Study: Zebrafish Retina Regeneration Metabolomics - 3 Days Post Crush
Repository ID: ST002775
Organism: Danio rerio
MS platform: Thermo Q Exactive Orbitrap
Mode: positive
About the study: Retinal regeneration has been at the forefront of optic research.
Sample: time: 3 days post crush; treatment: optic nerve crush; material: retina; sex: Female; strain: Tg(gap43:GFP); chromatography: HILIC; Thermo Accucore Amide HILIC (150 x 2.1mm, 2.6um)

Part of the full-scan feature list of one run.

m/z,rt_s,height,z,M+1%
457.130,302,1.4e5,-,-
410.157,303,1.4e6,1,15
559.162,303,1.2e6,-,-
460.170,303,9.9e5,-,-
191.129,303,2.6e5,-,-
116.046,303,2.3e5,-,-
261.101,303,1.5e5,-,-
346.222,303,1.4e5,-,-
295.122,304,2.4e6,1,14
385.183,304,1.1e6,-,-
174.058,304,9.4e5,-,-
172.144,304,9.3e5,-,-
116.071,304,9.0e5,-,-
122.071,304,5.3e5,-,-
134.081,304,3.8e5,-,-
216.171,304,1.9e5,-,-
137.095,304,1.5e5,-,-
150.112,305,2.4e6,1,6
230.125,305,2.3e6,1,8
299.146,305,2.3e6,1,12
144.982,305,1.3e6,-,-
210.062,305,1.1e6,-,-
146.980,305,5.9e5,-,-
153.041,305,5.7e5,-,-
194.067,305,5.4e5,-,-
298.052,305,5.1e5,-,-
285.083,305,4.7e5,-,-
529.151,305,3.6e5,-,-
125.986,305,3.3e5,-,-
198.062,305,3.2e5,-,-
255.085,305,2.9e5,-,-
161.128,305,2.9e5,-,-
200.085,305,2.7e5,-,-
338.040,305,2.6e5,-,-
267.155,305,2.3e5,-,-
121.966,305,2.0e5,-,-
135.003,305,1.6e5,-,-
167.081,306,2.4e6,1,8
228.145,306,1.8e6,-,-
131.118,306,1.0e6,-,-
424.173,306,8.8e5,-,-
277.067,306,2.9e5,-,-
210.143,306,2.8e5,-,-
103.956,306,2.3e5,-,-
176.103,306,2.2e5,-,-
426.152,307,9.6e5,-,-
74.087,307,6.9e5,-,-
184.144,307,5.5e5,-,-
155.118,307,4.0e5,-,-
215.093,307,3.7e5,-,-
307.065,307,3.1e5,-,-
396.141,307,2.1e5,-,-
273.171,307,2.0e5,-,-
247.057,307,2.0e5,-,-
188.128,307,1.7e5,-,-
192.063,307,1.6e5,-,-
391.203,308,1.5e6,1,10
382.162,308,9.9e5,-,-
200.128,308,1.6e5,-,-
133.061,308,1.5e5,-,-
212.078,309,3.1e6,1,8
279.127,309,1.3e6,1,11
167.068,309,1.0e6,-,-
359.189,309,5.7e5,-,-
262.166,309,3.1e5,-,-
291.047,309,3.0e5,-,-
180.052,309,2.9e5,-,-
189.049,309,2.7e5,-,-
281.149,309,2.4e5,-,-
193.143,309,2.2e5,-,-
313.029,309,2.2e5,-,-
449.295,309,1.9e5,-,-
180.102,309,1.8e5,-,-
450.298,311,1.3e6,-,-
156.077,311,1.2e6,-,-
136.115,311,9.5e5,-,-
465.263,311,8.1e5,1,31
234.060,311,7.3e5,-,-
331.194,311,5.6e5,-,-
313.183,311,4.8e5,-,-
87.100,311,4.6e5,-,-
216.099,311,4.2e5,-,-
275.088,311,4.1e5,-,-
158.063,311,3.9e5,-,-
331.156,311,3.5e5,-,-
384.105,311,3.3e5,-,-
114.055,311,3.0e5,-,-
77.039,311,2.7e5,-,-
487.244,311,2.5e5,-,-
195.123,311,2.5e5,-,-
136.105,311,2.4e5,-,-
197.140,311,2.3e5,-,-
472.280,311,2.1e5,-,-
172.097,311,1.9e5,-,-
134.106,311,1.8e5,-,-
206.067,311,1.7e5,-,-
444.278,311,1.7e5,-,-
131.107,311,1.6e5,-,-
139.037,311,1.4e5,-,-
138.126,312,2.2e6,-,-
121.096,312,5.1e5,-,-
386.157,312,3.8e5,-,-
354.210,312,3.4e5,-,-
160.104,312,3.4e5,-,-
89.107,312,2.8e5,-,-
354.148,312,2.7e5,-,-
179.148,312,2.7e5,-,-
120.112,312,2.4e5,-,-
304.248,312,2.1e5,-,-
146.118,312,1.9e5,-,-
353.138,312,1.8e5,-,-
300.093,312,1.8e5,-,-
87.726,312,1.6e5,-,-
222.097,313,2.9e6,-,-
334.176,313,2.2e6,1,19
321.178,313,1.8e6,-,-
259.166,313,7.2e5,-,-
138.140,313,5.8e5,-,-
138.113,313,4.9e5,-,-
138.131,313,4.5e5,-,-
273.073,313,3.4e5,-,-
142.948,313,3.0e5,-,-
150.027,313,1.7e5,-,-
223.173,313,1.6e5,-,-
329.156,313,1.6e5,-,-
333.152,313,1.4e5,-,-
89.098,313,1.4e5,-,-
184.064,314,3.1e6,1,6
206.046,314,2.1e6,-,-
138.055,314,8.4e5,-,-
228.028,314,6.2e5,-,-
138.165,314,4.3e5,-,-
138.103,314,3.7e5,-,-
188.038,314,3.7e5,-,-
138.078,314,2.5e5,-,-
261.146,314,2.5e5,-,-
166.053,314,2.4e5,-,-
87.730,314,2.2e5,-,-
175.119,314,2.0e5,-,-
602.377,314,1.6e5,-,-
341.182,314,1.6e5,-,-
79.022,315,2.4e6,-,-
196.206,315,8.4e5,-,-
128.071,315,7.3e5,-,-
420.178,315,6.2e5,-,-
229.155,315,5.9e5,-,-
130.086,315,4.9e5,-,-
181.139,315,4.5e5,-,-
168.065,315,3.4e5,-,-
316.115,315,2.3e5,-,-
427.155,315,1.9e5,-,-
110.072,315,1.6e5,-,-
182.086,316,1.7e6,-,-
186.076,316,1.5e6,1,16
413.067,316,1.2e6,-,-
359.212,316,1.0e6,-,-
126.055,316,3.9e5,-,-
219.025,316,3.6e5,-,-
268.067,316,3.3e5,-,-
223.100,316,3.2e5,-,-
332.158,316,2.3e5,-,-
452.167,316,2.2e5,-,-
386.106,316,1.4e5,-,-
204.069,317,3.2e6,-,-
106.087,317,2.6e6,-,-
196.046,317,2.1e6,1,7
177.113,317,9.6e5,-,-
209.102,317,8.6e5,-,-
240.010,317,7.1e5,-,-
237.123,317,3.8e5,-,-
231.084,317,3.5e5,-,-
170.067,317,2.4e5,-,-
192.049,317,2.1e5,-,-
260.053,318,2.8e6,1,8
159.113,318,5.2e5,-,-
145.045,318,3.7e5,-,-
111.117,318,2.8e5,-,-
87.726,318,1.7e5,-,-
87.728,318,1.4e5,-,-
139.098,319,3.2e6,-,-
81.045,319,1.3e6,-,-
198.060,319,8.3e5,-,-
163.098,319,7.9e5,-,-
145.047,319,7.9e5,1,18
80.050,319,5.6e5,-,-
140.082,319,5.0e5,-,-
112.896,319,4.1e5,-,-
126.037,319,2.8e5,-,-
269.107,319,2.6e5,-,-
112.022,319,2.5e5,-,-
124.087,319,2.4e5,-,-
253.180,319,2.3e5,-,-
270.315,319,2.3e5,-,-
87.727,319,2.2e5,-,-
247.227,319,1.9e5,-,-
91.866,319,1.8e5,-,-
85.029,319,1.7e5,-,-
81.044,319,1.7e5,-,-
179.107,319,1.7e5,-,-
87.730,319,1.7e5,-,-
168.077,319,1.6e5,-,-
331.002,319,1.5e5,-,-
166.951,320,2.6e6,-,-
104.107,320,1.9e6,-,-
323.225,320,8.2e5,-,-
168.949,320,4.1e5,-,-
133.032,320,3.4e5,-,-
107.048,320,2.1e5,-,-
159.065,320,1.8e5,-,-
381.956,320,1.6e5,-,-
789.570,320,1.4e5,-,-
334.873,321,6.7e5,-,-
115.123,321,4.7e5,-,-
586.757,321,3.8e5,-,-
155.075,321,3.6e5,-,-
274.873,321,2.9e5,-,-
250.912,321,2.3e5,-,-
251.185,321,2.0e5,-,-
160.108,321,2.0e5,-,-
197.209,321,1.5e5,-,-
150.058,322,1.3e6,1,6
259.166,322,1.2e6,-,-
84.912,322,5.2e5,-,-
224.139,322,3.0e5,-,-
241.129,322,2.9e5,-,-
256.094,322,2.7e5,-,-
396.142,322,2.1e5,-,-
434.097,323,2.6e5,1,21
259.155,324,2.5e6,1,13
138.091,324,1.4e6,-,-
794.615,324,3.8e5,1,18
878.576,324,2.8e5,1,40
248.150,324,2.0e5,-,-
964.535,324,1.9e5,1,26
351.099,324,1.8e5,-,-
239.150,324,1.7e5,-,-
376.806,324,1.7e5,-,-
313.214,324,1.6e5,-,-
320.075,324,1.4e5,-,-
406.102,325,2.9e6,1,15
368.147,325,2.3e6,1,15
542.731,325,1.8e6,1,7
255.063,325,9.7e5,1,13
209.170,325,7.7e5,-,-
243.099,325,5.5e5,1,10
374.808,325,4.8e5,-,-
173.057,325,4.0e5,-,-
490.064,325,3.0e5,-,-
962.537,325,1.9e5,-,-
429.240,325,1.4e5,-,-
292.845,326,1.9e6,1,4
458.770,326,1.4e6,1,6
138.102,326,1.3e6,-,-
626.692,326,4.7e5,1,10
710.653,326,4.1e5,1,11
158.117,326,3.1e5,-,-
546.727,326,2.0e5,-,-
299.198,326,1.6e5,1,21
152.022,327,1.5e5,-,-
109.076,328,1.3e6,1,11
123.055,328,1.2e6,-,-
115.087,328,6.6e5,-,-
160.097,328,3.8e5,-,-
198.053,328,2.4e5,-,-
146.117,328,1.4e5,-,-
152.118,329,3.5e5,-,-
153.042,329,3.1e5,-,-
160.108,329,2.0e5,-,-
241.051,329,1.5e5,-,-
139.100,330,8.4e5,-,-
293.053,331,1.6e6,1,10
182.081,331,8.9e5,1,11
174.112,331,6.3e5,-,-
171.005,331,5.1e5,-,-
161.011,331,5.0e5,-,-
134.081,331,4.1e5,-,-
181.145,331,3.1e5,-,-
165.055,331,2.6e5,-,-
136.076,331,1.8e5,-,-
281.106,332,1.4e6,1,10
274.131,332,7.6e5,-,-
133.050,332,4.0e5,-,-
256.094,332,2.6e5,-,-
318.191,332,2.4e5,-,-
124.052,332,1.8e5,-,-
425.915,332,1.6e5,-,-
257.993,334,4.6e5,1,14
526.757,334,1.9e5,-,-
442.796,334,1.8e5,-,-
358.834,334,1.6e5,-,-
140.038,334,1.5e5,-,-
412.173,334,1.5e5,-,-
274.873,335,7.4e5,-,-
188.139,335,4.6e5,-,-
214.130,335,3.1e5,-,-
211.155,335,2.6e5,-,-
166.120,335,1.6e5,-,-
276.871,335,1.5e5,-,-
202.144,335,1.4e5,-,-
276.180,336,3.8e5,-,-
318.899,336,2.3e5,-,-
190.912,336,2.3e5,-,-
244.947,336,2.3e5,-,-
206.113,336,1.8e5,-,-
132.905,336,1.4e5,-,-
172.097,337,4.2e5,-,-
112.896,337,2.9e5,-,-
103.087,337,2.4e5,-,-
258.899,337,1.7e5,-,-
152.071,337,1.6e5,-,-
162.076,338,5.8e5,-,-
183.124,338,5.0e5,-,-
295.122,338,4.4e5,-,-
130.086,338,3.5e5,-,-
217.118,338,2.7e5,-,-
198.124,338,2.0e5,-,-
302.925,338,1.9e5,-,-
231.145,338,1.8e5,-,-
228.973,338,1.5e5,-,-
199.101,338,1.4e5,-,-
150.977,339,8.6e5,-,-
106.087,339,3.1e5,-,-
249.037,339,2.6e5,-,-
258.155,339,2.6e5,-,-
125.986,339,2.5e5,-,-
176.103,339,2.2e5,-,-
286.951,339,2.2e5,-,-
182.058,339,2.0e5,-,-
370.162,339,1.7e5,-,-
196.023,339,1.7e5,-,-
181.139,339,1.5e5,-,-
79.022,340,2.7e6,-,-
135.003,340,1.6e6,-,-
204.134,340,1.0e6,-,-
285.101,340,5.0e5,-,-
192.123,340,3.6e5,-,-
156.077,340,2.5e5,-,-
307.083,341,3.1e6,-,-
244.079,341,2.1e6,1,10
278.125,341,1.9e6,1,12
233.063,341,8.4e5,-,-
166.084,341,7.8e5,-,-
311.138,341,2.5e5,-,-
160.108,341,1.9e5,-,-
206.067,341,1.8e5,-,-
242.925,341,1.5e5,-,-
300.106,342,2.2e6,-,-
349.987,342,6.4e5,-,-
244.111,342,6.3e5,-,-
266.093,342,4.6e5,-,-
158.040,342,4.0e5,-,-
157.045,342,2.7e5,-,-
428.996,342,2.1e5,-,-
124.097,342,2.1e5,-,-
140.063,343,4.6e5,-,-
176.139,343,4.5e5,-,-
151.109,343,3.8e5,-,-
90.977,344,3.0e6,-,-
146.092,344,2.9e6,1,8
263.171,344,2.2e6,-,-
325.134,344,1.3e6,-,-
404.143,344,1.3e6,-,-
108.012,344,8.9e5,-,-
434.061,344,7.7e5,-,-
472.131,344,4.6e5,-,-
502.048,344,4.6e5,-,-
87.726,344,2.6e5,-,-
73.089,344,2.6e5,-,-
87.730,344,2.3e5,-,-
168.074,344,2.0e5,-,-
355.052,345,2.7e6,-,-
423.039,345,8.5e5,-,-
344.030,345,7.0e5,-,-
87.724,345,2.6e5,-,-
87.729,345,2.2e5,-,-
96.079,345,1.7e5,-,-
635.638,345,1.6e5,-,-
441.935,346,3.2e6,-,-
208.056,346,1.5e6,-,-
86.061,346,1.4e6,-,-
72.081,346,1.2e6,-,-
656.919,346,1.0e6,-,-
157.084,346,9.9e5,-,-
298.025,346,9.4e5,-,-
577.910,346,9.3e5,-,-
126.019,346,7.4e5,-,-
270.977,346,6.6e5,-,-
792.894,346,6.0e5,-,-
803.916,346,5.5e5,-,-
276.043,346,5.4e5,-,-
860.880,346,5.3e5,-,-
377.034,346,4.3e5,-,-
662.429,346,3.6e5,-,-
789.546,346,2.4e5,-,-
87.727,346,2.3e5,-,-
456.043,346,2.0e5,-,-
246.121,346,1.6e5,-,-
87.723,346,1.5e5,-,-
160.034,347,3.2e6,1,7
520.944,347,3.1e6,1,10
